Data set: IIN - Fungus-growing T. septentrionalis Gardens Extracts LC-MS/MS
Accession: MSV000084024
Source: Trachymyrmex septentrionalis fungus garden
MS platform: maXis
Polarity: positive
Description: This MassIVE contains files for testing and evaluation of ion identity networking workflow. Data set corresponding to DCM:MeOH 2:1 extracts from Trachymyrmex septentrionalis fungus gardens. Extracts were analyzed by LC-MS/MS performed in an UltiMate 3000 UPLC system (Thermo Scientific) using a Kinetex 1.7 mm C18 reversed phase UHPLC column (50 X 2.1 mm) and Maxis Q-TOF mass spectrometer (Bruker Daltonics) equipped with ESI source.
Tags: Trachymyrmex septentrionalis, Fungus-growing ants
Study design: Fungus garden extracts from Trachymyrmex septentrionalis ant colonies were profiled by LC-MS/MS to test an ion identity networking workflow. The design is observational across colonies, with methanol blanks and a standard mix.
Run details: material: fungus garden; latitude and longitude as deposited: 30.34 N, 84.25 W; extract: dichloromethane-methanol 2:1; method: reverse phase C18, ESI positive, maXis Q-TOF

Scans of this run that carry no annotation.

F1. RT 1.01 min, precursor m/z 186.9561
{97.9667, 64};
{100.9309, 86};
{102.9351, 15};
{102.9554, 19};
{113.9633, 36};
{116.9696, 39};
{117.9307, 22};
{118.9427, 100};
{119.9735, 16};
{128.9372, 48};
{128.9625, 25};
{131.9752, 19};
{136.9495, 67};
{141.9549, 25}

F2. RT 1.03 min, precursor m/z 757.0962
{136.0624, 8};
{148.1019, 9};
{346.9998, 9};
{413.9806, 9};
{447.0828, 13};
{542.1254, 9};
{622.0397, 8};
{622.1544, 8};
{644.0091, 100};
{645.0364, 8};
{695.9177, 8};
{710.9788, 9};
{719.9552, 8};
{745.1493, 9}

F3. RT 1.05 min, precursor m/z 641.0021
{297.9560, 27};
{333.0069, 13};
{430.9973, 12};
{521.2457, 18};
{542.9099, 7};
{552.6842, 8};
{561.9550, 12};
{579.0594, 9};
{582.0255, 14};
{582.9721, 8};
{600.6161, 7};
{602.0298, 100};
{603.0770, 12};
{622.0330, 15}

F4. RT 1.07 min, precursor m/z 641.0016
{226.0939, 11};
{231.8560, 12};
{338.0089, 16};
{417.9712, 5};
{426.9969, 9};
{455.9850, 11};
{475.9726, 11};
{477.9713, 10};
{509.9058, 10};
{518.0025, 8};
{598.8801, 9};
{602.0283, 100};
{604.0544, 5};
{641.0032, 64}

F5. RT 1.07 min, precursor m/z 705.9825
{328.9993, 14};
{346.0054, 15};
{374.9677, 14};
{439.0143, 9};
{483.2363, 10};
{562.0071, 16};
{582.9952, 10};
{598.8430, 11};
{602.0103, 49};
{603.0195, 10};
{644.0085, 92};
{645.0032, 16};
{685.9598, 10};
{705.9775, 100}

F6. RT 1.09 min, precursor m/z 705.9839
{365.0609, 13};
{400.9195, 18};
{410.9554, 13};
{463.4219, 23};
{543.0018, 15};
{565.0551, 14};
{582.0231, 22};
{583.8536, 12};
{599.5421, 13};
{602.0206, 91};
{644.0096, 67};
{645.0198, 28};
{690.9705, 16};
{705.9800, 100}

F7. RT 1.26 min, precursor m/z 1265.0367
{222.9309, 10};
{234.0713, 10};
{365.1042, 9};
{642.7504, 5};
{643.5524, 8};
{643.9512, 17};
{644.0063, 100};
{645.0067, 22};
{740.6044, 7};
{762.9036, 11};
{832.7710, 11};
{998.5832, 5};
{1051.5565, 12};
{1094.7614, 6}

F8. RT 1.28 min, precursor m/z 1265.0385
{233.0186, 15};
{536.9597, 12};
{597.7805, 17};
{602.7267, 10};
{614.1451, 11};
{622.0166, 10};
{644.0155, 100};
{645.0183, 20};
{646.9255, 11};
{826.4149, 13};
{861.4704, 14};
{965.8276, 11};
{1033.7170, 17};
{1052.8195, 11}

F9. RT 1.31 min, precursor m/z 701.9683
{451.9454, 16};
{463.9094, 11};
{487.0358, 14};
{501.8493, 20};
{504.8359, 16};
{582.0262, 19};
{582.9282, 11};
{601.9359, 11};
{602.0162, 25};
{602.1105, 15};
{644.0146, 100};
{645.0174, 15};
{657.9819, 11};
{685.9644, 17}

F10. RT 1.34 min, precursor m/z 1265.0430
{217.0161, 11};
{370.8066, 10};
{454.7569, 12};
{574.9962, 8};
{617.2069, 8};
{622.0215, 11};
{623.0286, 7};
{644.0107, 100};
{645.0217, 17};
{679.7590, 9};
{862.0849, 12};
{912.0361, 8};
{959.0387, 6};
{1113.1776, 7}

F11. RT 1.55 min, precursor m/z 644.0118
{332.9063, 18};
{391.9738, 11};
{463.8566, 14};
{478.9778, 17};
{480.0041, 11};
{517.9909, 13};
{519.9866, 13};
{539.0141, 12};
{558.0319, 12};
{562.0131, 22};
{582.0428, 12};
{602.0115, 58};
{603.0208, 13};
{644.0059, 100}

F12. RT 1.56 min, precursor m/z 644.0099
{100.9508, 23};
{232.9291, 14};
{331.9569, 16};
{420.7822, 12};
{445.7933, 15};
{455.9842, 12};
{460.9873, 13};
{499.9838, 13};
{521.8691, 16};
{550.7852, 15};
{581.9581, 13};
{602.0286, 87};
{603.0176, 25};
{644.0025, 100}

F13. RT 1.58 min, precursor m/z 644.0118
{126.0351, 13};
{168.0059, 10};
{229.0437, 14};
{281.0836, 12};
{347.1003, 14};
{371.0811, 11};
{450.9339, 13};
{455.9759, 11};
{518.0326, 10};
{602.0242, 16};
{617.9922, 12};
{637.9528, 10};
{640.0118, 14};
{644.0148, 100}

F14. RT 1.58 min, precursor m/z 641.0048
{290.9695, 10};
{376.8911, 10};
{379.1028, 9};
{463.1060, 11};
{479.9399, 8};
{518.0026, 12};
{520.0092, 8};
{581.9788, 9};
{582.9821, 8};
{602.0278, 100};
{603.0302, 34};
{619.9896, 8};
{622.0209, 9};
{638.2213, 11}

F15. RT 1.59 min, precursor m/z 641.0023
{176.0636, 8};
{270.8350, 9};
{308.9893, 11};
{310.9983, 8};
{396.8945, 11};
{469.1602, 10};
{502.0113, 12};
{510.9467, 8};
{540.0295, 8};
{597.9714, 7};
{602.0292, 100};
{603.0182, 18};
{637.9791, 9};
{640.9990, 7}

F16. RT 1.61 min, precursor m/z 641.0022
{243.9388, 17};
{314.9038, 19};
{320.9818, 20};
{352.8249, 17};
{393.9739, 16};
{427.9440, 11};
{492.8128, 14};
{508.3788, 13};
{540.0094, 14};
{582.0125, 11};
{602.0264, 100};
{603.0366, 13};
{603.0781, 11};
{637.9753, 15}

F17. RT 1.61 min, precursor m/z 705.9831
{281.0857, 14};
{337.0604, 22};
{357.9616, 18};
{376.0124, 17};
{378.9612, 15};
{406.0012, 16};
{507.8023, 18};
{518.0056, 17};
{602.0352, 57};
{644.0092, 100};
{644.9995, 18};
{659.9313, 15};
{685.9791, 48};
{705.9885, 78}

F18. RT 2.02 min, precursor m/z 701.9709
{288.9235, 14};
{308.0659, 10};
{389.0251, 15};
{389.1331, 10};
{462.9860, 8};
{549.9828, 8};
{568.9264, 7};
{582.0320, 11};
{602.0089, 10};
{602.0414, 18};
{643.9017, 11};
{644.0048, 100};
{645.0023, 13};
{659.9731, 9}

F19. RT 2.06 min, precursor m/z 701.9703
{187.9895, 14};
{371.9662, 6};
{383.0275, 11};
{395.9879, 6};
{495.0927, 15};
{500.8981, 6};
{556.9322, 6};
{597.0125, 8};
{602.0315, 27};
{622.0211, 8};
{644.0137, 100};
{645.0207, 7};
{685.1706, 8};
{685.9958, 9}

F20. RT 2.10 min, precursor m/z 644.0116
{300.9791, 11};
{333.2084, 9};
{367.0351, 8};
{393.9591, 7};
{510.0891, 7};
{524.9748, 8};
{582.0242, 9};
{583.0178, 8};
{584.0139, 7};
{602.0236, 72};
{602.1004, 8};
{603.0227, 14};
{618.0130, 9};
{644.0148, 100}

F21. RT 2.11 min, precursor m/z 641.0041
{166.0033, 7};
{214.9179, 9};
{224.8806, 16};
{360.0698, 9};
{411.1380, 6};
{438.0331, 8};
{522.0077, 7};
{540.0175, 6};
{563.0072, 5};
{583.0262, 6};
{599.9624, 6};
{602.0185, 100};
{603.0239, 19};
{637.9835, 5}

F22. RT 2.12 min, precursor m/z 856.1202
{233.1446, 7};
{383.0592, 7};
{410.7929, 9};
{486.9390, 6};
{556.4965, 13};
{607.0994, 8};
{629.9780, 7};
{644.0046, 100};
{645.0007, 15};
{645.0294, 26};
{658.7426, 6};
{659.9748, 8};
{683.9243, 6};
{748.7449, 8}

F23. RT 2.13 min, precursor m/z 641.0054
{282.0826, 12};
{309.9991, 12};
{365.0391, 10};
{379.1633, 10};
{416.9294, 11};
{473.9849, 10};
{537.9926, 13};
{539.0199, 17};
{601.9506, 10};
{602.0115, 100};
{603.0310, 13};
{603.0760, 13};
{637.9894, 12};
{641.0044, 17}

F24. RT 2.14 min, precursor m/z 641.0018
{147.1186, 12};
{225.9995, 8};
{238.9691, 9};
{290.9709, 11};
{331.9496, 8};
{477.9796, 9};
{526.9341, 8};
{540.0011, 12};
{582.0344, 8};
{583.0152, 8};
{599.9745, 7};
{602.0174, 100};
{603.0232, 13};
{639.0040, 9}

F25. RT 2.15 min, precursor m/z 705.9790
{111.1457, 8};
{389.1274, 8};
{520.0108, 7};
{539.0420, 8};
{581.9731, 6};
{588.7476, 10};
{599.9667, 8};
{602.0260, 51};
{613.9819, 6};
{622.0228, 24};
{644.0069, 71};
{645.9767, 6};
{686.9964, 7};
{705.9873, 100}

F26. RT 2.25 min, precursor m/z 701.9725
{213.1265, 13};
{270.0473, 9};
{345.1870, 9};
{359.9371, 13};
{372.9993, 8};
{417.0023, 10};
{426.0189, 15};
{536.8767, 11};
{602.0227, 19};
{617.9833, 12};
{640.9954, 8};
{644.0078, 100};
{645.0273, 12};
{665.9596, 9}

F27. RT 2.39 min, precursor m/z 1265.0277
{291.1608, 17};
{503.8145, 9};
{644.0129, 100};
{645.0132, 13};
{645.0550, 13};
{646.0009, 11};
{649.0275, 14};
{737.9526, 11};
{789.0087, 12};
{840.8770, 9};
{896.0176, 10};
{933.1407, 16};
{947.8630, 11};
{1044.1332, 11}

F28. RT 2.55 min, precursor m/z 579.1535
{183.0324, 12};
{201.0522, 11};
{211.0673, 13};
{220.0749, 13};
{233.1268, 13};
{238.0416, 9};
{281.1002, 10};
{297.1596, 10};
{301.0766, 100};
{302.0714, 10};
{309.0630, 15};
{334.1785, 11};
{343.2009, 12};
{477.9822, 10}

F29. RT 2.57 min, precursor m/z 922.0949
{146.0728, 5};
{301.0696, 100};
{302.0757, 26};
{413.1035, 4};
{451.0533, 4};
{485.9029, 4};
{489.5564, 4};
{643.1646, 3};
{644.0214, 3};
{682.1270, 6};
{693.1500, 8};
{711.9475, 4};
{729.0743, 4};
{850.0342, 4}

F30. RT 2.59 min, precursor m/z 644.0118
{197.1252, 12};
{232.9841, 16};
{241.1364, 14};
{269.0238, 13};
{300.9906, 12};
{327.1059, 12};
{336.9230, 16};
{371.0679, 14};
{394.9601, 12};
{582.0255, 11};
{602.0221, 100};
{602.9921, 13};
{619.9726, 11};
{638.8636, 11}

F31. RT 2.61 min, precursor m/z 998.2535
{269.0708, 14};
{301.0717, 12};
{349.7613, 13};
{377.2532, 12};
{406.1064, 15};
{457.0690, 11};
{497.1135, 10};
{622.0292, 16};
{622.0779, 11};
{644.0073, 100};
{645.0104, 15};
{675.1118, 11};
{720.0498, 10};
{739.0275, 11}

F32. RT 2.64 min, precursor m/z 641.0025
{247.9611, 9};
{255.0358, 8};
{266.9737, 7};
{290.0396, 7};
{301.0513, 8};
{438.2122, 7};
{503.1924, 10};
{503.7832, 9};
{515.8768, 10};
{555.0966, 7};
{602.0235, 100};
{603.0307, 19};
{607.4252, 9};
{630.9983, 8}

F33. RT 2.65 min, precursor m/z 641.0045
{226.0983, 16};
{229.0281, 17};
{299.9902, 23};
{307.9888, 15};
{310.9942, 16};
{314.8542, 14};
{325.0858, 15};
{333.0097, 14};
{342.0501, 16};
{469.2558, 17};
{582.0428, 18};
{602.0197, 100};
{603.0155, 57};
{622.0353, 24}

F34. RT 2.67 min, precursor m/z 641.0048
{311.0003, 12};
{319.9839, 12};
{332.9810, 12};
{348.9770, 11};
{377.0595, 14};
{389.0998, 13};
{476.0059, 14};
{522.0007, 15};
{535.1879, 17};
{537.7895, 14};
{538.0331, 12};
{602.0037, 100};
{602.0472, 64};
{603.0303, 33}

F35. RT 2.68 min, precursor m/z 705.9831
{229.0959, 13};
{358.6690, 14};
{377.0920, 15};
{408.4982, 14};
{424.0444, 14};
{463.2220, 13};
{476.0209, 13};
{500.9951, 15};
{602.0278, 22};
{623.0241, 17};
{624.0556, 12};
{644.0181, 55};
{685.9676, 15};
{705.9830, 100}

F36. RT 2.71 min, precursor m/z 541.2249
{108.0444, 14};
{143.0842, 16};
{159.0832, 11};
{224.0644, 7};
{224.1264, 14};
{247.9413, 10};
{274.0802, 10};
{293.1899, 12};
{335.0667, 11};
{335.0895, 11};
{338.1198, 14};
{400.1131, 10};
{466.1095, 8};
{541.2234, 100}

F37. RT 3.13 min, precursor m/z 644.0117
{207.9528, 18};
{243.9798, 17};
{337.1046, 16};
{455.1311, 13};
{455.9738, 20};
{457.9604, 13};
{519.9741, 15};
{520.0020, 16};
{540.0056, 14};
{582.0151, 22};
{602.0286, 100};
{604.0139, 14};
{639.9702, 14};
{644.0082, 72}

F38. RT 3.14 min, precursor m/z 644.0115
{161.0950, 12};
{211.0603, 16};
{333.1859, 10};
{378.0895, 14};
{431.1033, 9};
{433.1949, 10};
{455.9957, 15};
{477.9967, 10};
{518.0008, 19};
{582.1102, 9};
{602.0148, 100};
{639.9634, 19};
{641.0490, 10};
{644.0059, 52}

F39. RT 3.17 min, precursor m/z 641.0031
{220.9316, 10};
{288.9298, 12};
{310.1099, 10};
{349.1124, 11};
{360.9331, 12};
{370.9195, 9};
{482.1598, 9};
{537.9940, 8};
{543.1281, 10};
{562.9988, 9};
{582.0005, 11};
{602.0195, 100};
{603.0233, 44};
{641.0038, 25}

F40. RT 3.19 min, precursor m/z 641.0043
{124.0063, 9};
{259.0551, 9};
{307.1154, 8};
{353.0624, 10};
{365.0659, 9};
{471.5530, 9};
{540.9802, 12};
{544.1327, 11};
{599.9504, 8};
{602.0234, 100};
{603.0021, 12};
{603.0388, 19};
{621.1277, 8};
{637.9681, 11}

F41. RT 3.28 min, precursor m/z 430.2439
{95.0859, 7};
{99.0442, 12};
{102.0884, 10};
{115.0407, 7};
{123.1156, 5};
{124.1193, 4};
{128.0671, 5};
{159.0600, 9};
{216.1188, 100};
{217.1218, 15};
{242.1436, 5};
{281.1187, 5};
{400.0912, 5};
{430.2473, 11}

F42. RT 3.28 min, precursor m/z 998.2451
{286.1086, 6};
{347.0900, 6};
{377.2329, 100};
{378.2299, 13};
{491.1283, 5};
{531.0145, 5};
{644.0213, 13};
{646.0052, 8};
{656.8531, 5};
{726.8243, 6};
{774.1915, 6};
{797.2679, 7};
{894.7897, 6};
{963.0599, 6}

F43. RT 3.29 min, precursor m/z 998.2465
{323.1783, 17};
{375.2098, 32};
{377.2302, 100};
{379.1745, 15};
{400.2137, 14};
{495.2112, 13};
{532.0085, 15};
{592.9807, 14};
{608.2717, 14};
{622.0380, 13};
{644.0046, 18};
{707.6988, 14};
{721.8742, 14};
{795.1678, 13}

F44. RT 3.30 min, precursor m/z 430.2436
{99.0395, 8};
{102.0908, 5};
{115.0375, 9};
{123.1160, 13};
{124.1175, 3};
{144.0621, 2};
{159.0618, 32};
{176.0899, 2};
{216.1222, 100};
{217.1261, 6};
{242.1364, 4};
{243.1436, 3};
{298.2037, 2};
{430.2436, 7}

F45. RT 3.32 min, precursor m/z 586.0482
{120.0342, 24};
{261.1584, 19};
{269.1835, 20};
{283.0374, 19};
{329.0994, 14};
{393.9775, 14};
{429.1758, 19};
{456.0031, 25};
{475.9930, 37};
{503.0765, 16};
{521.2394, 15};
{558.0174, 100};
{564.1938, 15};
{586.0499, 33}

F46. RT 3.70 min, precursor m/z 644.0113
{285.1505, 15};
{300.9771, 17};
{303.0982, 17};
{393.9731, 17};
{472.0802, 14};
{517.9962, 14};
{518.0299, 15};
{538.0194, 21};
{566.2486, 17};
{582.0370, 16};
{602.0237, 100};
{603.0165, 37};
{603.0755, 14};
{644.0059, 54}

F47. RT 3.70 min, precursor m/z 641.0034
{142.0668, 11};
{143.1068, 8};
{269.9688, 9};
{324.9579, 9};
{328.8904, 8};
{330.0888, 9};
{413.9713, 10};
{579.2390, 10};
{582.0156, 9};
{583.1675, 8};
{584.2617, 8};
{602.0272, 100};
{603.0273, 25};
{641.0003, 53}

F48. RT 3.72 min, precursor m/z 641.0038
{238.1641, 8};
{291.1588, 8};
{352.1351, 9};
{353.0892, 11};
{380.9278, 9};
{536.1236, 10};
{539.7415, 8};
{545.0749, 9};
{549.7389, 11};
{562.0669, 10};
{602.0249, 100};
{603.0223, 17};
{607.2051, 9};
{641.0104, 13}

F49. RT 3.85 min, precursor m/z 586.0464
{135.0810, 19};
{159.0805, 17};
{215.1016, 18};
{232.9205, 16};
{332.1437, 18};
{342.0915, 17};
{387.1078, 17};
{413.9709, 19};
{415.1740, 17};
{489.5880, 20};
{521.3331, 18};
{558.0114, 100};
{559.0282, 21};
{586.0419, 19}

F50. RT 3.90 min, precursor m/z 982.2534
{157.0857, 6};
{190.1376, 4};
{225.1454, 4};
{329.0573, 4};
{359.2197, 5};
{361.2319, 64};
{362.2439, 19};
{578.3263, 5};
{629.2933, 5};
{637.6454, 4};
{644.0110, 100};
{645.0118, 17};
{646.0159, 5};
{687.2319, 4}

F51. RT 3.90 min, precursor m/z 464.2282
{119.0851, 16};
{125.0908, 20};
{149.0215, 14};
{167.9896, 16};
{267.1246, 14};
{312.0845, 15};
{363.2200, 14};
{395.2021, 21};
{405.1920, 14};
{423.2076, 100};
{424.2035, 19};
{441.2206, 66};
{442.2199, 32};
{459.2232, 22}

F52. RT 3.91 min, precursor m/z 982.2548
{233.2484, 2};
{287.1558, 3};
{359.1426, 2};
{361.2354, 66};
{362.2506, 6};
{363.2403, 3};
{481.0489, 3};
{514.1276, 2};
{640.2768, 2};
{644.0125, 100};
{645.0154, 14};
{646.0242, 3};
{894.3892, 3};
{931.3073, 2}

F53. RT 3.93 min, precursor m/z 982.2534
{299.0627, 5};
{361.2358, 34};
{362.2391, 11};
{365.0728, 2};
{430.0774, 4};
{485.1687, 3};
{532.1979, 2};
{568.1660, 2};
{585.2911, 3};
{644.0099, 100};
{645.0162, 13};
{664.2129, 2};
{678.6952, 3}

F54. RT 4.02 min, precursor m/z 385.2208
{154.0912, 18};
{159.0829, 11};
{163.1071, 12};
{169.0972, 9};
{211.1394, 17};
{235.7485, 17};
{251.0948, 16};
{257.1524, 14};
{269.0692, 12};
{275.2084, 12};
{331.2189, 14};
{357.0251, 14};
{372.0978, 9};
{385.2188, 100}

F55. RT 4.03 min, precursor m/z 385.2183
{147.1114, 12};
{169.1104, 12};
{208.0668, 13};
{229.9272, 10};
{239.1768, 8};
{245.2139, 12};
{247.2035, 8};
{249.9691, 15};
{250.9895, 10};
{253.1193, 11};
{269.1564, 14};
{321.2059, 13};
{325.1311, 12};
{385.2168, 100}

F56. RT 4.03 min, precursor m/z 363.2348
{117.0929, 16};
{138.0666, 16};
{147.0645, 15};
{161.0604, 41};
{174.9901, 15};
{185.0934, 24};
{201.0904, 100};
{212.0901, 16};
{227.1041, 19};
{239.1387, 25};
{274.1181, 14};
{279.9841, 14};
{324.2142, 23};
{329.1729, 82}

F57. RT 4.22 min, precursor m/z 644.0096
{160.9208, 31};
{195.1414, 26};
{290.9850, 27};
{342.9354, 15};
{374.0929, 16};
{383.1826, 15};
{390.9540, 15};
{407.1902, 16};
{441.1985, 18};
{483.2242, 16};
{516.3196, 16};
{585.2685, 18};
{602.0250, 100};
{641.5084, 16}

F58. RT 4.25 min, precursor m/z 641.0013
{95.0817, 12};
{212.1061, 16};
{239.0434, 8};
{262.0865, 9};
{341.0995, 9};
{480.0068, 8};
{489.9561, 9};
{582.0269, 19};
{600.2886, 9};
{601.9702, 9};
{602.0204, 100};
{603.0336, 19};
{604.0309, 16};
{619.1257, 9}

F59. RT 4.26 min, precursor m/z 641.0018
{247.0956, 29};
{254.1490, 26};
{305.1347, 22};
{343.0798, 29};
{497.1583, 22};
{513.0360, 33};
{562.0101, 29};
{583.0292, 22};
{598.2347, 22};
{602.0170, 100};
{603.0336, 29};
{603.2295, 22};
{637.9749, 23};
{638.9838, 25}

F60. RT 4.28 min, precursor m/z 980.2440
{201.0019, 3};
{307.0365, 4};
{359.2237, 34};
{360.2294, 10};
{363.2505, 3};
{400.2491, 4};
{446.0615, 4};
{622.0297, 3};
{644.0137, 100};
{645.0190, 22};
{646.0173, 5};
{714.8338, 4};
{815.5679, 4};
{885.0705, 4}

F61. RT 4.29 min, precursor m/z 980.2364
{132.0936, 5};
{279.1075, 6};
{359.2116, 53};
{503.3443, 5};
{552.2345, 7};
{626.1485, 5};
{638.3154, 7};
{644.0040, 100};
{645.0039, 19};
{645.9912, 5};
{646.0276, 8};
{772.8082, 6};
{784.4887, 6};
{975.5226, 6}

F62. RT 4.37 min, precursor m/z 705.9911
{153.0879, 14};
{261.1088, 12};
{370.0210, 18};
{420.2641, 12};
{499.8421, 15};
{507.3569, 11};
{531.3278, 11};
{540.0367, 13};
{602.0266, 15};
{622.0063, 12};
{639.8957, 12};
{644.0118, 100};
{645.0254, 11};
{706.0009, 18}

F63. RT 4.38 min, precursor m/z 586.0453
{137.0511, 12};
{142.9971, 14};
{167.9375, 12};
{193.0846, 100};
{195.0901, 12};
{202.0235, 12};
{253.1781, 15};
{291.1916, 14};
{305.0781, 12};
{349.9439, 13};
{373.9648, 13};
{476.0004, 25};
{558.0189, 57};
{586.0428, 33}

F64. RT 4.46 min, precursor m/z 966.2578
{205.0851, 14};
{269.8688, 14};
{335.1018, 12};
{345.2385, 44};
{363.2335, 13};
{423.2115, 16};
{509.2743, 13};
{524.1306, 17};
{622.0411, 12};
{622.2280, 12};
{644.0056, 100};
{645.0209, 27};
{676.8345, 16};
{921.9921, 13}

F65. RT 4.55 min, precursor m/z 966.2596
{214.1639, 6};
{345.2357, 13};
{346.2623, 9};
{405.1985, 9};
{461.9945, 8};
{637.9965, 6};
{644.0093, 100};
{645.0175, 11};
{646.0194, 18};
{680.2352, 7};
{692.7191, 6};
{833.1685, 5};
{919.1685, 6};
{942.0200, 6}

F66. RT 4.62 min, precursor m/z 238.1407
{108.0862, 3};
{109.0656, 11};
{120.0884, 3};
{135.1032, 3};
{136.1113, 22};
{137.1022, 4};
{148.0731, 11};
{149.0778, 5};
{150.1269, 6};
{178.0838, 3};
{178.1220, 100};
{179.1244, 7}

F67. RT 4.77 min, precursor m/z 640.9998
{259.9493, 14};
{301.9826, 19};
{309.9460, 16};
{457.9787, 17};
{458.8580, 16};
{468.2238, 16};
{570.0561, 14};
{601.3020, 18};
{601.9413, 14};
{602.0157, 100};
{602.1805, 15};
{603.0219, 15};
{619.6285, 17};
{639.2665, 20}

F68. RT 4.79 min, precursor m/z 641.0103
{233.9387, 18};
{251.1125, 12};
{259.1429, 12};
{294.1180, 14};
{312.1166, 18};
{435.9765, 12};
{506.2428, 15};
{515.2031, 12};
{577.2548, 13};
{578.2632, 22};
{582.0120, 18};
{602.0200, 100};
{603.0242, 13};
{603.2722, 14}

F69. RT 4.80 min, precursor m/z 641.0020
{109.1002, 12};
{140.0719, 10};
{161.1406, 8};
{327.9607, 10};
{362.1310, 8};
{363.0656, 10};
{373.7386, 12};
{386.1328, 10};
{456.0032, 12};
{540.0457, 10};
{546.2994, 10};
{575.1657, 9};
{602.0294, 100};
{603.0449, 11}

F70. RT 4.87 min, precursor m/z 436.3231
{149.0244, 5};
{149.0781, 6};
{149.1368, 5};
{186.1308, 6};
{195.1167, 6};
{205.1671, 6};
{216.9850, 5};
{224.1496, 5};
{224.9447, 5};
{242.0147, 6};
{378.2504, 5};
{384.2529, 6};
{417.2819, 6};
{436.3232, 100}

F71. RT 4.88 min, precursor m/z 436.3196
{150.0235, 16};
{159.0781, 14};
{187.0708, 12};
{188.0956, 18};
{189.0642, 16};
{222.0276, 16};
{223.1628, 12};
{248.1381, 21};
{269.1544, 16};
{339.0111, 14};
{352.0308, 14};
{369.9966, 20};
{434.7627, 14};
{436.3164, 100}

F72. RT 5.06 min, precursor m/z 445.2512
{105.0703, 13};
{119.0885, 26};
{121.0678, 24};
{142.0768, 14};
{171.1214, 29};
{186.1250, 17};
{188.1450, 100};
{199.0813, 14};
{206.1530, 15};
{271.1220, 21};
{297.0546, 13};
{319.8248, 15};
{322.2355, 14};
{344.9702, 18}

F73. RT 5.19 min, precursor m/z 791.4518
{204.1477, 15};
{299.2730, 16};
{312.1418, 18};
{333.2054, 15};
{498.0708, 18};
{501.2819, 20};
{512.3343, 17};
{545.2220, 16};
{579.2972, 16};
{581.1879, 15};
{643.9843, 20};
{644.0199, 15};
{675.1056, 14};
{791.4634, 100}

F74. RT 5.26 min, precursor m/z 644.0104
{133.0997, 14};
{149.0933, 16};
{160.0203, 29};
{169.9681, 17};
{195.0961, 15};
{269.9537, 14};
{293.1111, 21};
{485.0429, 16};
{543.1134, 13};
{554.3500, 15};
{563.5026, 14};
{582.0147, 14};
{602.0150, 100};
{644.0134, 68}

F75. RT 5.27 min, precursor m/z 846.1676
{147.0448, 17};
{161.0583, 8};
{176.0322, 13};
{212.0168, 9};
{225.1486, 15};
{267.1095, 12};
{329.1711, 9};
{350.9308, 10};
{415.0746, 10};
{622.0281, 21};
{637.2386, 11};
{644.0107, 100};
{645.0055, 29};
{713.9438, 10}

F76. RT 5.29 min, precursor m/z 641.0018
{215.0549, 15};
{314.0670, 14};
{338.1657, 13};
{444.8384, 15};
{471.2441, 18};
{505.0811, 13};
{538.0255, 14};
{540.0031, 12};
{551.3246, 13};
{577.2814, 12};
{581.8870, 12};
{602.0249, 100};
{603.0274, 19};
{637.9848, 12}

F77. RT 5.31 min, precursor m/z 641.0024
{123.1164, 27};
{261.1336, 23};
{314.1505, 26};
{345.0682, 17};
{491.9278, 19};
{494.1147, 19};
{559.0468, 19};
{562.0017, 20};
{583.0673, 30};
{596.3159, 17};
{602.0203, 100};
{603.1106, 22};
{640.9940, 23};
{641.0105, 26}

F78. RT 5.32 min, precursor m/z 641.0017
{255.1245, 13};
{275.1971, 15};
{409.1729, 15};
{467.1699, 15};
{476.0809, 13};
{492.8388, 18};
{504.8920, 16};
{517.9985, 22};
{521.0662, 20};
{581.3109, 15};
{602.0231, 100};
{603.0366, 23};
{603.2885, 18};
{640.9930, 24}

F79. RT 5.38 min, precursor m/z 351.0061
{100.9691, 8};
{183.0081, 8};
{218.8414, 7};
{232.1382, 14};
{235.0877, 9};
{259.1291, 12};
{259.9846, 17};
{261.1101, 100};
{272.1568, 5};
{276.1667, 9};
{286.3233, 14};
{308.0003, 13};
{315.1799, 11};
{349.1534, 8}

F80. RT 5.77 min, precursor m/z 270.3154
{156.1752, 14};
{158.1904, 100};
{237.0284, 13}

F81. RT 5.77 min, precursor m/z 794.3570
{98.9657, 13};
{155.0710, 18};
{207.1188, 19};
{237.1724, 21};
{292.2092, 20};
{348.1826, 13};
{352.2345, 20};
{362.1896, 14};
{385.2223, 12};
{554.2759, 17};
{555.2939, 13};
{674.3125, 15};
{734.3519, 21};
{794.3590, 100}

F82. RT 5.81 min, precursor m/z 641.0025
{175.0324, 15};
{224.1084, 18};
{253.9807, 16};
{259.0977, 21};
{315.1547, 16};
{330.8896, 22};
{353.2052, 21};
{365.9666, 16};
{445.0477, 16};
{552.3591, 18};
{563.5861, 20};
{582.0137, 21};
{601.9584, 17};
{602.0240, 100}

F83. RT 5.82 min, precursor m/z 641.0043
{197.1007, 24};
{313.2782, 27};
{335.0894, 24};
{367.9831, 22};
{373.2195, 25};
{473.1098, 20};
{533.3298, 18};
{562.0210, 26};
{580.8743, 22};
{591.1974, 26};
{595.2483, 18};
{602.0281, 100};
{602.1970, 23};
{603.0353, 27}

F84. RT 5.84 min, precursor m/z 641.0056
{215.1407, 43};
{249.9214, 47};
{269.7865, 39};
{337.3041, 36};
{339.1500, 35};
{419.1534, 33};
{472.1134, 33};
{515.0497, 36};
{527.0330, 37};
{529.2858, 42};
{537.1882, 39};
{537.9675, 36};
{566.0012, 43};
{602.0165, 100}

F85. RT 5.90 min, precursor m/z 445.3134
{119.0802, 74};
{173.0948, 70};
{187.1430, 100};
{189.1610, 69};
{207.0989, 77};
{214.9160, 83};
{217.9418, 80};
{249.0944, 87};
{254.9022, 49};
{280.0175, 59};
{402.2236, 62};
{407.1700, 83};
{417.1579, 65};
{425.3217, 86}

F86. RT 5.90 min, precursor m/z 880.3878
{194.9319, 18};
{313.1792, 17};
{435.0338, 16};
{438.2630, 14};
{456.2889, 17};
{700.3439, 15};
{723.2415, 13};
{725.3105, 15};
{773.0534, 18};
{792.9977, 15};
{818.4528, 21};
{820.3526, 15};
{821.3972, 14};
{880.3898, 100}

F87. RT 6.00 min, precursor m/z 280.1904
{95.0884, 5};
{110.1033, 3};
{152.1091, 8};
{152.1429, 4};
{164.1170, 8};
{184.9997, 4};
{194.0814, 5};
{195.0919, 18};
{205.1782, 4};
{207.1019, 3};
{210.1481, 3};
{224.1302, 100};
{225.1330, 8};
{226.1416, 5}

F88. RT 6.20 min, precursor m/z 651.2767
{115.9592, 12};
{117.0019, 16};
{135.0787, 14};
{184.9995, 12};
{199.0855, 19};
{205.0489, 100};
{205.0902, 24};
{207.0933, 18};
{216.0706, 30};
{233.0787, 42};
{234.0840, 14};
{247.1301, 22};
{336.9818, 14};
{651.2802, 50}

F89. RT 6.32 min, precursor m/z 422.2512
{123.0488, 14};
{196.1214, 12};
{250.1093, 16};
{251.0933, 34};
{252.1621, 14};
{310.1210, 22};
{323.1938, 12};
{333.1770, 12};
{351.1844, 29};
{352.1798, 12};
{362.2271, 14};
{365.1422, 14};
{381.2160, 10};
{422.2505, 100}

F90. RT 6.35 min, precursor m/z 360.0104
{105.0329, 39};
{117.0658, 12};
{163.0720, 100};
{163.0983, 10};
{178.8856, 10};
{182.1053, 11};
{186.8291, 10};
{231.1294, 10};
{268.9846, 11};
{339.1824, 11};
{344.1598, 8}

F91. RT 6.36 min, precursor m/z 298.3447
{158.1891, 31};
{168.9301, 14};
{169.0659, 18};
{186.1929, 12};
{186.2196, 28};
{204.0923, 16};
{227.1828, 9};
{256.2618, 11};
{271.0741, 15};
{280.2141, 8};
{282.2755, 8};
{298.3430, 100}
